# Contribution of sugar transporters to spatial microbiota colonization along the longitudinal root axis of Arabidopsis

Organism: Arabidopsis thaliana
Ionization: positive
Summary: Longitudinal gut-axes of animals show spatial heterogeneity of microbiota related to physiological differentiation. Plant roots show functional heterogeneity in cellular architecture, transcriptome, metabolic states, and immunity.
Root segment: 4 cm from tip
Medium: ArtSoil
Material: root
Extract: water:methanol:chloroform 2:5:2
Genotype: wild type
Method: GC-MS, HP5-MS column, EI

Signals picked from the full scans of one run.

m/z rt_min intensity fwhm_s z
129.040 16.29 8.9e3 2 -
117.041 16.29 8.6e3 3 -
77.026 16.29 7.2e3 50 -
305.152 16.29 4.6e3 3 -
231.101 16.29 3.1e3 2 -
78.027 16.30 5.1e3 35 -
229.114 16.30 4.9e3 3 -
157.073 16.31 1.0e4 3 1
206.114 16.31 3.3e3 2 -
189.084 16.31 3.1e3 2 -
205.114 16.31 1.4e4 3 -
89.044 16.31 3.9e3 4 -
262.137 16.31 3.2e3 2 -
327.319 16.32 1.5e4 2 1
290.135 16.36 1.3e4 2 1
392.189 16.36 4.0e3 2 -
302.134 16.36 3.4e3 2 -
316.154 16.37 2.8e4 2 1
217.101 16.37 2.3e4 2 1
202.076 16.37 9.0e3 2 -
301.129 16.37 8.8e3 2 1
216.092 16.37 3.4e3 2 -
204.106 16.42 6.6e3 2 -
205.111 16.42 3.0e3 4 -
361.180 16.44 3.4e3 4 1
319.169 16.51 2.0e4 4 1
217.112 16.51 8.2e3 7 -
205.114 16.51 6.7e3 4 -
157.074 16.51 5.2e3 2 1
78.027 16.51 5.0e3 11 -
129.075 16.52 4.0e3 5 -
341.031 16.56 3.4e3 2 -
295.113 16.57 1.7e4 2 1
207.040 16.57 1.4e4 2 1
281.062 16.57 1.4e4 2 1
369.135 16.57 1.2e4 2 1
355.084 16.57 4.5e3 2 1
316.153 16.57 3.8e3 2 1
217.104 16.63 3.0e3 3 -
78.028 16.69 4.5e3 3 -
299.287 16.70 3.9e3 2 1
361.180 16.70 3.7e3 2 -
315.246 16.73 4.2e3 2 1
262.238 16.74 2.4e4 1 1
80.063 16.74 1.8e4 2 -
82.079 16.74 1.7e4 2 -
145.034 16.74 1.5e4 2 1
94.080 16.74 1.5e4 1 -
409.146 16.74 1.5e4 2 1
96.095 16.74 1.4e4 2 -
121.104 16.74 1.4e4 2 -
109.104 16.74 1.4e4 2 -
68.063 16.74 1.3e4 1 -
107.089 16.74 1.2e4 1 -
150.111 16.74 1.2e4 1 -
77.034 16.74 1.2e4 2 -
69.072 16.74 1.1e4 5 -
149.134 16.74 9.5e3 2 -
83.087 16.74 9.1e3 3 -
131.047 16.74 8.6e3 7 -
78.041 16.74 8.1e3 1 -
149.096 16.74 8.0e3 1 -
97.102 16.74 6.8e3 3 -
110.111 16.74 6.7e3 2 -
122.111 16.74 6.6e3 1 -
131.085 16.74 6.6e3 2 -
136.092 16.74 5.1e3 2 -
133.104 16.74 4.7e3 2 -
381.150 16.74 4.7e3 2 1
143.058 16.74 4.4e3 5 -
66.047 16.74 4.2e3 2 -
110.075 16.74 3.9e3 4 -
65.041 16.74 3.9e3 2 -
108.060 16.74 3.8e3 1 -
92.064 16.74 3.6e3 1 -
352.292 16.74 3.4e3 1 1
173.128 16.74 3.4e3 1 -
109.068 16.74 3.2e3 5 -
151.113 16.74 3.1e3 1 -
139.116 16.74 3.0e3 2 -
178.177 16.74 1.1e4 1 -
123.119 16.74 6.3e3 2 -
61.013 16.74 6.2e3 5 -
220.225 16.74 5.3e3 2 -
136.126 16.74 4.7e3 2 -
164.148 16.74 4.4e3 2 -
116.034 16.74 3.9e3 2 -
121.069 16.74 3.7e3 2 -
137.133 16.74 3.3e3 2 -
72.042 16.74 3.1e3 5 -
124.126 16.74 3.3e3 4 -
145.073 16.76 7.8e3 3 -
199.122 16.76 6.8e3 3 1
222.241 16.76 3.7e3 2 1
183.091 16.76 3.3e3 4 -
98.076 16.77 7.8e3 2 -
96.060 16.77 7.6e3 3 -
84.060 16.77 7.2e3 3 -
97.067 16.77 5.5e3 4 -
264.254 16.77 5.3e3 2 1
357.295 16.77 4.1e3 2 1
217.108 16.77 3.7e3 4 -
354.309 16.77 3.4e3 1 -
83.052 16.77 3.4e3 5 -
185.106 16.77 5.2e3 3 1
337.268 16.78 1.5e4 2 1
262.238 16.78 7.8e3 2 -
314.299 16.78 5.2e3 2 1
173.134 16.78 3.8e3 1 -
91.057 16.79 1.7e4 2 -
80.063 16.79 1.6e4 2 -
108.096 16.79 9.4e3 2 -
135.120 16.79 8.7e3 2 -
119.089 16.79 5.9e3 2 -
150.108 16.79 4.8e3 1 -
178.176 16.79 4.4e3 2 -
92.063 16.79 3.5e3 2 -
163.151 16.79 3.4e3 2 -
93.073 16.79 2.2e4 2 -
107.089 16.79 1.3e4 2 -
77.036 16.79 1.1e4 1 -
131.084 16.79 8.0e3 2 -
105.073 16.79 7.5e3 2 -
133.104 16.79 4.6e3 2 -
136.121 16.79 3.8e3 2 -
335.252 16.79 7.9e3 2 1
199.122 16.81 3.3e3 1 -
262.237 16.83 4.1e3 2 -
103.060 16.83 3.2e3 5 -
217.110 16.84 1.1e4 2 -
149.062 16.84 9.3e3 6 -
337.268 16.84 8.8e3 2 1
80.059 16.84 4.1e3 4 -
305.144 16.84 3.5e3 2 -
393.190 16.84 3.3e3 2 -
218.113 16.84 3.1e3 2 -
364.192 16.84 6.7e3 2 -
131.042 16.84 6.4e3 4 -
394.197 16.84 5.4e3 2 1
189.084 16.84 4.9e3 2 1
365.196 16.84 3.3e3 2 -
191.098 16.85 3.0e3 3 1
357.183 16.87 2.2e4 2 1
116.052 16.93 2.2e4 2 -
81.072 16.93 1.9e4 2 -
98.076 16.93 1.7e4 2 -
312.282 16.93 1.1e4 2 -
159.089 16.93 1.0e4 2 1
241.170 16.93 9.6e3 2 -
215.154 16.93 8.0e3 2 -
327.287 16.93 5.8e3 2 1
89.045 16.93 5.4e3 2 1
128.058 16.93 5.3e3 2 -
83.052 16.93 4.5e3 2 -
173.105 16.93 4.1e3 2 -
115.048 16.93 4.1e3 2 -
135.121 16.93 4.0e3 2 -
96.090 16.93 3.9e3 2 -
105.039 16.93 3.5e3 2 -
82.076 16.93 3.3e3 2 -
185.106 16.93 2.7e4 2 1
313.269 16.93 2.6e4 2 1
69.072 16.93 2.4e4 2 -
143.057 16.93 2.3e4 2 -
257.202 16.93 2.1e4 2 1
133.071 16.93 2.1e4 1 -
67.057 16.93 2.0e4 2 -
95.089 16.93 1.9e4 2 -
297.235 16.93 1.6e4 2 1
61.013 16.93 1.5e4 2 1
83.088 16.93 1.4e4 2 -
171.090 16.93 1.3e4 2 -
297.302 16.93 1.2e4 1 1
187.121 16.93 1.1e4 2 -
97.102 16.93 1.1e4 2 -
111.085 16.93 1.1e4 2 -
72.042 16.93 1.0e4 2 -
243.186 16.93 1.0e4 2 -
271.218 16.93 9.8e3 2 1
299.250 16.93 8.7e3 2 1
97.068 16.93 7.5e3 2 -
84.061 16.93 7.3e3 2 -
69.034 16.93 7.2e3 2 -
227.155 16.93 7.0e3 2 -
109.105 16.93 6.8e3 2 -
93.073 16.93 6.7e3 2 -
85.052 16.93 6.4e3 2 -
99.069 16.93 6.2e3 2 -
255.186 16.93 6.2e3 2 1
199.123 16.93 5.7e3 1 -
71.087 16.93 5.7e3 2 -
229.169 16.93 5.5e3 2 -
111.115 16.93 5.2e3 2 -
112.092 16.93 5.1e3 2 -
223.214 16.93 4.9e3 2 -
121.105 16.93 4.9e3 2 1
157.074 16.93 4.6e3 2 -
311.251 16.93 4.5e3 2 -
107.089 16.93 4.4e3 2 -
285.235 16.93 4.3e3 2 -
340.291 16.93 4.3e3 2 -
213.138 16.93 4.2e3 1 1
188.127 16.93 4.1e3 1 -
70.077 16.93 4.1e3 2 -
244.191 16.93 3.7e3 2 -
149.136 16.93 3.3e3 2 -
154.141 16.93 3.3e3 1 -
134.069 16.93 3.3e3 2 -
68.063 16.93 3.2e3 2 -
355.315 16.93 3.1e3 1 -
283.217 16.94 4.4e3 2 -
255.096 16.97 1.7e4 2 1
204.106 16.97 7.9e3 3 -
156.067 16.97 5.3e3 1 -
389.140 16.97 5.3e3 2 -
109.033 16.97 3.9e3 2 -
319.159 16.97 3.6e3 2 -
230.116 16.97 3.4e3 2 -
218.112 16.97 3.3e3 4 -
155.059 16.97 3.2e3 2 -
422.131 16.97 2.7e4 2 1
243.129 16.97 2.1e4 2 -
407.107 16.97 2.0e4 2 1
398.130 16.97 1.6e4 2 1
191.098 16.97 1.6e4 2 1
344.163 16.97 1.4e4 2 -
369.127 16.97 1.4e4 2 -
217.111 16.97 1.2e4 3 -
243.073 16.97 1.1e4 2 -
133.019 16.97 1.1e4 2 -
239.065 16.97 1.1e4 2 1
271.126 16.97 1.0e4 2 1
242.123 16.97 1.0e4 2 -
497.161 16.97 1.0e4 2 1
373.104 16.97 9.1e3 2 1
270.120 16.97 9.1e3 2 -
318.159 16.97 9.0e3 2 -
345.156 16.97 8.9e3 2 1
370.130 16.97 8.1e3 2 -
308.077 16.97 8.0e3 2 1
133.052 16.97 7.9e3 2 -
81.036 16.97 7.7e3 2 -
387.155 16.97 7.6e3 2 1
305.152 16.97 7.4e3 2 -
433.221 16.97 6.3e3 2 1
285.033 16.97 5.8e3 2 1
244.127 16.97 5.6e3 2 -
399.130 16.97 5.2e3 2 -
432.214 16.97 4.7e3 2 -
181.074 16.97 4.0e3 2 -
367.112 16.97 3.6e3 2 1
228.103 16.97 3.5e3 1 -
221.091 16.97 3.3e3 3 1
306.156 16.97 3.3e3 2 -
469.164 16.97 3.3e3 2 -
371.129 16.97 3.1e3 2 -
327.136 16.97 3.1e3 2 -
245.112 16.97 3.1e3 2 -
394.136 16.98 9.2e3 2 1
131.041 16.98 8.8e3 17 -
225.057 16.98 5.0e3 2 -
169.074 16.98 4.4e3 2 -
381.125 16.98 3.3e3 2 -
383.123 16.98 3.2e3 2 1
113.045 16.98 3.0e3 2 -
156.087 17.00 4.6e3 1 -
414.220 17.00 1.5e4 2 1
217.105 17.00 3.8e3 1 -
325.152 17.00 3.0e3 1 -
334.156 17.07 1.6e4 2 -
103.060 17.07 1.2e4 2 1
364.191 17.07 6.9e3 2 -
189.084 17.07 5.2e3 2 -
305.145 17.07 4.4e3 2 -
147.179 17.07 3.9e3 10 -
230.111 17.07 3.0e3 2 -
172.102 17.07 9.6e3 2 -
394.196 17.07 9.4e3 2 -
217.091 17.07 9.1e3 1 -
335.153 17.07 7.7e3 2 1
365.195 17.07 4.7e3 2 -
221.092 17.07 4.3e3 3 1
395.197 17.07 4.1e3 2 -
393.189 17.07 4.0e3 2 -
191.096 17.07 4.0e3 2 -
173.099 17.07 3.2e3 2 -
133.054 17.07 3.6e3 3 -
143.059 17.07 3.2e3 2 -
206.083 17.12 3.0e3 1 -
252.186 17.15 4.4e3 2 -
135.061 17.16 4.7e3 2 -
110.064 17.16 4.2e3 2 -
202.098 17.16 3.7e3 2 -
84.047 17.16 1.0e4 2 1
130.038 17.16 4.6e3 2 -
158.070 17.16 3.6e3 1 -
252.123 17.17 3.4e3 2 -
295.113 17.17 1.4e4 2 1
401.001 17.17 1.4e4 2 1
267.010 17.17 1.2e4 2 -
342.030 17.17 1.2e4 2 -
503.125 17.17 9.7e3 2 1
325.002 17.17 6.8e3 2 -
369.135 17.17 4.7e3 2 -
399.021 17.17 4.2e3 2 1
460.974 17.17 4.2e3 2 -
475.022 17.17 4.1e3 2 -
207.041 17.17 2.6e4 2 1
415.052 17.17 1.2e4 2 1
326.982 17.17 8.3e3 2 1
265.035 17.17 5.6e3 2 -
433.100 17.17 4.5e3 2 1
534.991 17.17 4.4e3 2 -
489.074 17.17 4.0e3 2 -
458.989 17.17 3.6e3 2 1
279.081 17.17 3.4e3 2 -
339.050 17.17 3.3e3 2 -
205.060 17.17 3.3e3 1 -
324.999 17.18 6.5e3 2 -
368.177 17.26 6.9e3 1 1
133.036 17.26 3.5e3 3 -
206.084 17.26 3.2e3 1 -
117.075 17.27 3.2e3 2 -
221.073 17.27 7.6e3 1 -
217.099 17.28 3.0e3 1 -
217.107 17.31 4.0e3 1 -
217.104 17.36 3.9e3 5 -
393.173 17.43 3.4e3 2 1
98.064 17.45 3.5e3 2 1
133.068 17.49 6.6e3 3 -
165.133 17.50 3.1e3 2 -
117.043 17.50 3.0e3 3 -
217.112 17.50 1.1e4 3 1
319.169 17.50 1.0e4 3 1
205.113 17.50 4.8e3 3 -
103.060 17.50 3.1e3 4 -
129.075 17.50 3.0e3 3 -
290.134 17.51 2.4e4 3 1
218.113 17.51 3.0e3 3 -
131.090 17.53 4.1e3 2 1
341.029 17.58 4.8e3 2 1
295.113 17.58 1.9e4 2 1
207.039 17.58 1.5e4 2 1
281.060 17.58 1.4e4 2 1
369.134 17.58 1.4e4 2 1
355.082 17.58 5.2e3 2 1
245.110 17.60 4.2e3 2 1
319.168 17.60 3.5e3 2 -
78.029 17.61 4.5e3 11 -
113.099 17.62 3.9e3 2 -
355.351 17.67 8.5e3 2 1
204.106 17.68 1.2e4 2 1
459.178 17.70 4.5e3 2 1
315.113 17.71 2.9e4 2 1
217.112 17.71 1.5e4 3 -
129.041 17.71 3.9e3 3 -
133.058 17.71 3.1e3 2 -
299.081 17.71 2.0e4 2 1
133.019 17.71 3.3e3 4 -
387.155 17.72 1.8e4 2 1
357.126 17.72 5.8e3 1 1
191.097 17.72 3.2e3 4 1
247.126 17.72 3.0e3 2 -
72.046 17.78 6.6e3 5 -
204.106 17.79 6.4e3 2 -
218.116 17.79 5.2e3 2 -
105.074 17.79 3.6e3 2 -
217.113 17.79 2.0e4 2 -
471.179 17.79 1.4e4 2 1
157.073 17.79 7.7e3 2 -
191.097 17.79 6.7e3 2 -
133.019 17.79 6.1e3 3 -
133.053 17.79 5.0e3 3 -
189.083 17.79 3.2e3 2 -
117.040 17.79 3.1e3 3 -
315.113 17.80 2.6e4 2 1
357.125 17.80 2.2e4 2 1
247.125 17.80 1.2e4 2 1
160.084 17.80 1.0e4 2 -
129.074 17.80 9.4e3 2 -
129.040 17.80 8.0e3 2 -
131.040 17.80 7.4e3 17 -
314.105 17.80 6.2e3 2 -
211.008 17.80 5.1e3 2 1
89.044 17.80 4.4e3 2 1
101.045 17.80 4.4e3 2 -
130.073 17.80 4.2e3 2 -
161.090 17.80 4.2e3 2 -
103.059 17.80 4.1e3 2 1
147.179 17.80 3.8e3 55 -
225.059 17.80 3.4e3 2 -
283.052 17.80 3.3e3 2 1
470.164 17.87 4.4e3 2 1
131.076 17.88 3.3e3 1 -
285.288 17.89 7.0e3 2 -
129.090 17.89 3.5e3 1 -
61.028 17.89 3.5e3 1 -
69.071 17.90 3.3e3 4 -
204.106 17.92 4.9e3 4 -
387.155 17.93 1.6e4 2 1
